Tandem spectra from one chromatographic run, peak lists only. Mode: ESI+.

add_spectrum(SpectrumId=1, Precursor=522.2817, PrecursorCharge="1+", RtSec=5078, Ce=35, x=[504.287,503.448,337.336,184.073], abundance=[13,9,100,3])

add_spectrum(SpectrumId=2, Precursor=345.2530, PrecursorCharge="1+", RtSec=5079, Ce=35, x=[328.210,300.350,286.225,207.119,206.107,205.082,189.023,188.074,174.013,162.025,161.200,160.105,148.101,147.095], abundance=[100,15,100,25,42,39,30,26,20,83,15,17,18,8])

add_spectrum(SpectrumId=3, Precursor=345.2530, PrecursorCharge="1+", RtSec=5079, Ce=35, x=[329.294,328.283,287.346,286.224,207.152,206.090,205.058,189.073,188.025,174.171,162.071,161.112,160.010,148.014], abundance=[26,100,27,99,40,49,45,39,33,22,99,21,21,24])

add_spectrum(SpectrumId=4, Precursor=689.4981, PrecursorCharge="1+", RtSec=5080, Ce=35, x=[680.154,671.342,666.745,665.980,661.038,629.549,627.082,606.218,602.412,601.645,555.636,517.432,461.714,308.993], abundance=[15,100,9,8,13,8,10,25,9,18,10,10,8,8])

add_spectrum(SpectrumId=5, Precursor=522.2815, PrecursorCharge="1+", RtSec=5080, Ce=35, x=[504.379,503.388,337.320,184.140], abundance=[13,8,100,2])

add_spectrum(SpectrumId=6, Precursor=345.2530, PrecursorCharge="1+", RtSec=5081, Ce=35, x=[328.317,300.221,286.263,207.205,206.098,205.062,193.174,189.053,188.023,174.067,162.069,161.091,160.073,148.060], abundance=[95,18,100,34,41,39,12,34,24,23,92,14,21,22])

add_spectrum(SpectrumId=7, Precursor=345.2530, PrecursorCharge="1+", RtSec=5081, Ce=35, x=[329.398,328.322,287.326,286.266,207.125,206.037,205.060,189.014,188.026,174.134,163.102,162.057,160.007,148.062], abundance=[31,91,33,100,37,53,40,43,30,24,21,92,24,26])

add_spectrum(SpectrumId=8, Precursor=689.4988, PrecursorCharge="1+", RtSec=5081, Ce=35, x=[672.603,671.590,670.693,643.815,642.801,629.429,627.761,601.245,591.119,545.424,517.523,504.529,489.503,433.505], abundance=[14,100,32,17,24,23,27,21,24,15,18,21,18,14])

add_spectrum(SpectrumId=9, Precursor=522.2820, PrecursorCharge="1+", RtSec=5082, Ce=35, x=[504.455,503.596,337.297,184.144], abundance=[10,11,100,3])

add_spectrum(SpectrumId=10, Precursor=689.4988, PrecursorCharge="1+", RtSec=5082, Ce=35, x=[675.070,672.529,671.711,667.719,644.144,629.390,626.650,625.887,614.001,589.503,448.403,413.321,346.293,316.352], abundance=[11,100,24,14,12,16,25,12,17,11,100,12,20,15])

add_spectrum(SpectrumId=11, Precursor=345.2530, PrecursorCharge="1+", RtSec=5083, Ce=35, x=[328.209,286.275,232.167,207.113,206.165,205.071,193.132,189.066,187.969,174.126,162.057,161.097,160.003,148.035], abundance=[100,97,10,31,38,39,11,32,23,16,85,15,20,20])

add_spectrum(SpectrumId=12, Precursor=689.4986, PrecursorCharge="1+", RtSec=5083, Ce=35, x=[672.202,671.516,645.028,615.408,612.075,556.720,547.488,485.251,451.400,413.156,393.176,345.348,329.139,315.298], abundance=[29,100,44,19,20,16,27,19,27,18,29,57,16,29])

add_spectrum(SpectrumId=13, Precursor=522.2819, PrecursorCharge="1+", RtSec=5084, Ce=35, x=[504.315,503.375,337.352,184.158], abundance=[13,8,100,2])

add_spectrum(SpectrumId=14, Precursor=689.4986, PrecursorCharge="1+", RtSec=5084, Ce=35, x=[673.697,672.579,671.823,654.272,646.463,644.598,632.473,631.655,588.428,577.497,574.254,505.077,448.489,359.375], abundance=[7,22,19,11,10,8,7,10,7,8,7,9,100,10])

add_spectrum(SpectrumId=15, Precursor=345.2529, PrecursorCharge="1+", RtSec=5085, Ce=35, x=[328.308,300.367,286.333,207.187,206.075,205.112,193.115,189.068,188.058,174.069,162.081,161.030,160.060,148.079], abundance=[87,14,100,32,40,44,11,31,24,20,80,15,22,21])

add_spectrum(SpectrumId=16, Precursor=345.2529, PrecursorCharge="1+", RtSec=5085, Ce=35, x=[329.315,328.317,287.288,286.304,207.122,206.090,205.068,189.070,188.007,174.082,162.073,161.065,160.010,148.031], abundance=[27,93,24,100,40,46,45,41,30,22,99,19,21,22])

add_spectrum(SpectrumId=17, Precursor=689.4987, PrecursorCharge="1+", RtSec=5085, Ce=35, x=[671.536,670.881,654.374,653.431,642.638,606.433,593.110,568.367,560.429,524.837,504.326,501.292,416.429,345.421], abundance=[100,31,26,36,14,13,12,13,16,15,15,14,13,13])

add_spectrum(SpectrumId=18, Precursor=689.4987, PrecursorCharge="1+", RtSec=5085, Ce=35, x=[681.079,672.664,671.914,628.707,625.098,607.297,535.136,518.767,498.793,494.048,448.372,407.356,345.400,316.889], abundance=[11,22,15,7,13,7,9,9,11,7,100,11,8,7])

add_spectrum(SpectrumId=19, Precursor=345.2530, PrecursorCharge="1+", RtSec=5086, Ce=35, x=[328.296,300.310,286.269,207.120,206.065,205.079,193.024,189.002,188.050,173.992,162.047,161.153,160.045,148.126], abundance=[100,16,100,30,35,38,12,31,21,15,87,19,19,18])

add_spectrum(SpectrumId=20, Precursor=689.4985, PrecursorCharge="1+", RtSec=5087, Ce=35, x=[672.396,671.520,670.638,664.998,653.671,645.411,631.612,626.644,606.706,535.412,505.278,481.656,475.053,345.239], abundance=[23,100,55,25,28,20,18,15,19,29,14,14,17,18])

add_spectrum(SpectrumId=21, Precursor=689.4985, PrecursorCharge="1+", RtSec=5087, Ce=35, x=[673.465,672.551,671.539,663.648,662.581,654.510,646.649,639.689,639.036,631.211,628.672,589.886,552.541,448.289], abundance=[17,39,16,11,15,8,10,9,10,10,11,8,9,100])

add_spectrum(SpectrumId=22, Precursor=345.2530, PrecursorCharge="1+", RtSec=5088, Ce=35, x=[328.301,300.347,286.236,207.158,206.095,205.082,193.067,189.099,188.049,174.039,162.079,161.085,160.110,147.990], abundance=[100,16,100,36,42,43,11,38,26,23,93,16,23,21])

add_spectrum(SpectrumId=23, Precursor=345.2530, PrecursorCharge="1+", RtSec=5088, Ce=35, x=[329.336,328.291,287.289,286.270,207.111,206.107,205.005,189.052,188.083,174.066,163.095,162.089,160.077,148.036], abundance=[21,85,20,100,39,48,40,37,24,19,20,85,19,22])

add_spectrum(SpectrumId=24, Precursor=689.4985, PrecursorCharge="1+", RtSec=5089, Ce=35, x=[671.648,671.035,660.187,657.062,645.045,643.246,631.607,629.122,619.540,615.615,518.566,512.148,463.130,434.432], abundance=[100,85,33,30,30,29,29,46,23,24,24,29,23,28])

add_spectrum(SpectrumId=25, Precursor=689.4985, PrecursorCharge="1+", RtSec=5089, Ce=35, x=[672.718,671.911,646.008,644.042,631.282,630.598,628.362,606.823,602.519,552.451,463.385,448.477,421.422,300.162], abundance=[68,13,14,10,11,11,16,8,10,9,9,100,9,9])

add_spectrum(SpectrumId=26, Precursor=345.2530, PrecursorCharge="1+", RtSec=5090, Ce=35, x=[328.201,300.240,286.269,207.140,206.095,205.072,193.191,189.059,188.076,174.092,162.064,161.183,159.953,148.075], abundance=[100,13,100,32,42,40,12,33,27,18,81,19,21,19])

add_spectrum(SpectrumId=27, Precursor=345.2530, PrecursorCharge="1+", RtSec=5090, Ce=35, x=[329.341,328.247,287.274,286.232,207.127,206.132,205.064,189.032,188.032,174.086,162.072,161.175,159.991,147.983], abundance=[24,93,27,100,38,47,42,38,27,19,88,18,20,25])

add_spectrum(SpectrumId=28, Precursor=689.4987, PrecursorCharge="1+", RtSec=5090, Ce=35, x=[674.461,671.723,670.847,656.702,642.893,629.306,615.883,559.577,531.612,495.338,485.560,425.494,383.430,283.318], abundance=[17,43,100,26,22,61,18,26,21,17,39,19,17,20])

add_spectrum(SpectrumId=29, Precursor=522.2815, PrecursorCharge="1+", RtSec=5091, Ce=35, x=[504.420,503.561,337.329,184.088], abundance=[11,14,100,3])

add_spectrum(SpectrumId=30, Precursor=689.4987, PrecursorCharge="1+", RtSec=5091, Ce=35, x=[673.520,672.469,671.617,658.221,646.486,630.665,625.922,518.183,464.138,462.369,448.357,429.507,396.160,231.991], abundance=[31,42,23,20,13,19,9,15,9,21,100,14,10,10])

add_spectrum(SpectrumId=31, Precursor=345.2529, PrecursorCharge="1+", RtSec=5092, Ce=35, x=[328.286,300.271,286.281,207.169,206.079,205.080,193.118,189.130,188.080,174.147,162.121,161.193,159.993,148.093], abundance=[97,12,100,27,36,40,9,30,24,19,82,16,20,25])

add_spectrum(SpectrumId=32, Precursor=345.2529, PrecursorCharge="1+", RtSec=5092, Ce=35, x=[329.329,328.236,287.341,286.241,207.160,206.062,205.046,189.026,188.005,174.096,162.090,161.081,160.056,148.018], abundance=[26,100,29,98,44,51,38,35,33,18,94,19,18,23])

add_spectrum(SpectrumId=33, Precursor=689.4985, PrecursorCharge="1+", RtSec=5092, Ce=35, x=[672.354,671.531,658.995,653.328,643.547,629.482,601.473,586.134,580.344,517.007,501.336,490.600,487.505,409.981], abundance=[38,100,17,19,19,18,19,20,18,28,18,33,17,17])

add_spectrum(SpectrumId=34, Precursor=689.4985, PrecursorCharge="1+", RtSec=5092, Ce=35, x=[674.563,673.620,672.615,671.964,671.016,654.516,646.813,643.605,636.461,631.206,614.084,588.828,448.537,345.348], abundance=[18,33,55,44,15,30,24,16,13,26,18,15,100,30])

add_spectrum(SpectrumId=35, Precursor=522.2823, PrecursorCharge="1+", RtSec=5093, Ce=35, x=[504.374,503.552,337.342,184.078], abundance=[12,13,100,4])

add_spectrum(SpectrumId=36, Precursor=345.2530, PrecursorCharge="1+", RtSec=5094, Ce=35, x=[328.383,300.249,286.227,207.143,206.091,205.066,193.163,189.049,188.040,174.085,162.060,161.081,159.996,148.067], abundance=[87,15,100,27,38,35,10,32,23,16,74,17,17,22])

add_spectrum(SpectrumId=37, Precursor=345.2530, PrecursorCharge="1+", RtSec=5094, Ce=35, x=[329.363,328.234,287.251,286.305,207.087,206.054,205.048,189.080,188.064,174.087,163.151,162.050,160.078,148.056], abundance=[25,93,23,100,39,49,39,37,30,20,17,97,23,24])

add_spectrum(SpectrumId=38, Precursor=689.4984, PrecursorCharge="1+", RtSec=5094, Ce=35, x=[672.463,671.721,671.062,645.465,644.275,640.842,631.352,561.266,549.482,529.650,520.394,496.879,436.782,351.349], abundance=[18,73,100,23,14,19,21,25,13,14,14,13,12,13])

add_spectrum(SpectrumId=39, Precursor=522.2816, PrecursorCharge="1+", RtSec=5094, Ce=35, x=[504.393,503.571,337.364,184.071], abundance=[13,13,100,3])

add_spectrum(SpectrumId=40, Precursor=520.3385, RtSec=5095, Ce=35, x=[503.083,502.433,476.358,184.095], abundance=[4,100,2,48])

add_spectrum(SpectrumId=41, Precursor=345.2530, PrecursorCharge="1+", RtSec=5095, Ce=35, x=[328.301,300.244,286.289,207.089,206.094,205.056,189.008,188.000,176.017,174.063,162.047,161.024,159.986,148.105], abundance=[90,14,100,28,38,36,34,21,9,17,81,14,17,20])

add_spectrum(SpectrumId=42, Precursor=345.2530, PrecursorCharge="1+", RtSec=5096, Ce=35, x=[329.348,328.242,287.356,286.288,207.141,206.079,205.031,189.131,187.994,174.137,162.035,161.164,160.011,148.105], abundance=[22,98,22,100,43,47,38,43,24,19,84,17,21,26])

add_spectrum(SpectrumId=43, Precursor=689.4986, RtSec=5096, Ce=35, x=[672.773,671.565,670.714,653.190,643.344,629.060,627.481,603.379,594.170,561.571,507.420,490.319,410.244,345.248], abundance=[22,100,50,35,28,21,30,16,19,18,16,17,18,20])

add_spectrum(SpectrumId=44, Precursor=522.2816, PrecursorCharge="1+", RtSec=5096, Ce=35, x=[504.314,503.505,337.338,184.036], abundance=[14,14,100,5])

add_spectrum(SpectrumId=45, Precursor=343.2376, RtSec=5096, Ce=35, x=[326.242,325.314,324.325,284.210,272.305,245.258,244.251,243.100,233.169,205.171,200.160,193.102,186.118,172.067], abundance=[29,39,9,100,11,16,9,43,10,34,15,12,26,11])

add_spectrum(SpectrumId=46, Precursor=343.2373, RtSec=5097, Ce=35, x=[326.352,325.323,298.262,284.209,272.309,245.200,243.162,233.196,228.199,205.084,200.163,193.064,186.125,172.088], abundance=[28,36,10,100,12,14,37,11,9,42,16,11,31,12])

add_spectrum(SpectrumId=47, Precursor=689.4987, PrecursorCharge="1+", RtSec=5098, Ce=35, x=[680.875,672.547,671.234,665.979,653.844,645.533,643.674,631.529,629.646,615.396,606.569,600.806,559.051,411.444], abundance=[27,38,100,31,27,28,30,28,28,21,32,23,24,21])

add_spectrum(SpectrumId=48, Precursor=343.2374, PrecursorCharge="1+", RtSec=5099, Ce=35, x=[326.264,325.315,298.318,284.243,272.276,245.206,244.129,243.117,233.210,205.143,200.067,193.087,186.084,172.118], abundance=[27,20,12,100,13,21,11,38,11,32,14,12,27,11])

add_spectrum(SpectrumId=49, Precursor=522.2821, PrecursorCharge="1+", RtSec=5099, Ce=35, x=[504.348,503.408,337.403,184.090], abundance=[12,14,100,4])

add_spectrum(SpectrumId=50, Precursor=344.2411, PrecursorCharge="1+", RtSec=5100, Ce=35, x=[326.297,325.334,285.248,284.230,272.280,245.161,244.143,243.162,205.059,200.078,192.967,186.130,172.025,162.105], abundance=[32,13,26,100,14,20,17,35,35,14,15,33,13,12])

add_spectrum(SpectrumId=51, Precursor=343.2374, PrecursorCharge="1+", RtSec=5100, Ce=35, x=[326.291,325.291,298.305,284.255,272.207,245.226,244.120,243.115,233.168,205.097,200.091,193.151,186.121,172.001], abundance=[29,18,10,100,13,16,10,41,11,33,14,12,29,16])

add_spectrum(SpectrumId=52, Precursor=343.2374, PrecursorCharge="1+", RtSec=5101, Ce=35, x=[328.370,327.375,286.278,285.242,207.117,206.120,205.049,189.081,188.033,174.079,162.058,161.043,160.029,148.062], abundance=[84,30,100,45,30,48,53,40,27,17,80,18,19,23])

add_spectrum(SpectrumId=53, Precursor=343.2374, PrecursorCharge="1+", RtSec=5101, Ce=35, x=[327.323,326.321,285.237,284.225,272.285,245.198,244.153,243.151,228.113,205.109,200.093,193.057,186.151,172.029], abundance=[11,31,29,100,13,24,19,43,11,32,16,12,28,14])

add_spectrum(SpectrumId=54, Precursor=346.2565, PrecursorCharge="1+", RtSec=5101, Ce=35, x=[329.373,328.301,286.256,207.153,206.092,205.074,188.980,187.939,174.056,163.032,162.047,161.169,160.007,148.081], abundance=[26,93,96,43,49,40,39,28,24,16,100,21,22,22])

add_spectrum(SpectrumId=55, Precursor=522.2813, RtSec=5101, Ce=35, x=[504.357,503.479,337.309,184.143], abundance=[14,14,100,6])

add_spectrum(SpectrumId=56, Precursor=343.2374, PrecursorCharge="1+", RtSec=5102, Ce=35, x=[326.371,325.269,284.240,272.293,245.116,244.107,243.170,233.133,228.124,205.119,200.190,193.018,186.025,172.044], abundance=[32,15,100,13,22,11,43,12,10,35,16,12,30,13])

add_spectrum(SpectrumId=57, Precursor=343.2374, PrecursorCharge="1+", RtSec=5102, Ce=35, x=[328.330,327.344,286.284,285.314,244.153,243.055,207.177,206.060,205.060,189.056,188.110,187.055,174.159,162.074], abundance=[77,38,100,100,42,27,26,60,45,35,27,26,22,79])

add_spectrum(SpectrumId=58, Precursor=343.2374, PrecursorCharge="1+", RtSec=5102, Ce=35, x=[326.311,325.308,285.272,284.215,272.269,245.162,244.180,243.127,228.144,205.141,193.100,188.076,186.073,172.009], abundance=[32,11,31,100,14,17,18,42,10,32,15,9,31,15])

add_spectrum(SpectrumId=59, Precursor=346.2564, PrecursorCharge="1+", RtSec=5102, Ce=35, x=[329.295,328.308,300.267,286.196,207.081,206.090,205.047,189.078,188.013,174.162,162.074,161.100,160.031,148.101], abundance=[20,79,13,100,34,40,35,29,24,19,71,16,17,19])

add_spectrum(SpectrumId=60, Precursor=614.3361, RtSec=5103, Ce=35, x=[597.601,596.520,595.443,592.168,578.071,568.580,553.668,525.390,498.976,483.456,443.393,334.704,309.208,234.985], abundance=[30,100,48,15,13,19,17,16,15,23,18,12,12,12])

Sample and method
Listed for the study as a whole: Petroselinum crispum, blank sample
MS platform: LTQ-FT (Thermo Fisher Scientific)
Sample: organism: Petroselinum crispum; tissue: root; treatment: cultivation shelf grown; cultivar: Paramount
Dataset: LC-MS analysis of parsley
